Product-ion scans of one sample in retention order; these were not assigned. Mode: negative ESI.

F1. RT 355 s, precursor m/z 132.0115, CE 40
54.699 100
91.030 96
88.301 93
82.625 85
51.311 83
51.492 83
82.264 82
69.912 82

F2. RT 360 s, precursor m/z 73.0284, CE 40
73.028 100
61.612 77

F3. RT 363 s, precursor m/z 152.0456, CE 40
108.056 100
96.044 23
100.567 21
77.353 17
102.393 17
60.541 16
86.157 15
152.047 15
62.227 13

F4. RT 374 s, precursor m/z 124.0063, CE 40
79.956 100
124.006 47
78.292 9
51.308 9
62.678 8
121.472 8

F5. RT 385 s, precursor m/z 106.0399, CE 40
106.040 100
65.013 19
64.018 18
85.044 5

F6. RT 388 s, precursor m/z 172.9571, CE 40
154.947 100
172.957 13
69.931 7
76.969 6

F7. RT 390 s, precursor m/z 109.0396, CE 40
67.029 100
62.676 36
101.619 34
87.707 34
77.486 34
59.800 31
76.430 29

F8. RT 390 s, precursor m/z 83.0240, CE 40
83.024 100
69.037 47
53.427 44
66.578 39

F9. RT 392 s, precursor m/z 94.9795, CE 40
76.969 100
94.979 50
83.672 2
69.863 2
56.573 1
72.458 1

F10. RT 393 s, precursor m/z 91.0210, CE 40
74.990 100
59.966 26

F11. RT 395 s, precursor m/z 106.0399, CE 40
65.013 100
66.008 8
77.846 5
53.288 5
50.538 5
76.171 4

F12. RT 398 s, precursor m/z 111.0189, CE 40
111.019 100
105.949 79
51.943 71
52.077 63

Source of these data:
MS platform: Thermo Q Exactive Orbitrap
Preparation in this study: DMEM plus 10% FBS, with or without 0.2 mM hydrogen peroxide for 30 min, frozen, extracted with methanol plus amino acid internal standards, dried, reconstituted. ZIC-pHILIC column, Q Exactive Orbitrap.
Material: DMEM with 10% fetal bovine serum
Run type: medium control
This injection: group: DON; chromatography: HILIC; SeQuant ZIC-pHILIC 5um polymer, 150x2.1mm
Project: Identifying a tryptophan derivative in hydrogen peroxide-treated cell culture medium
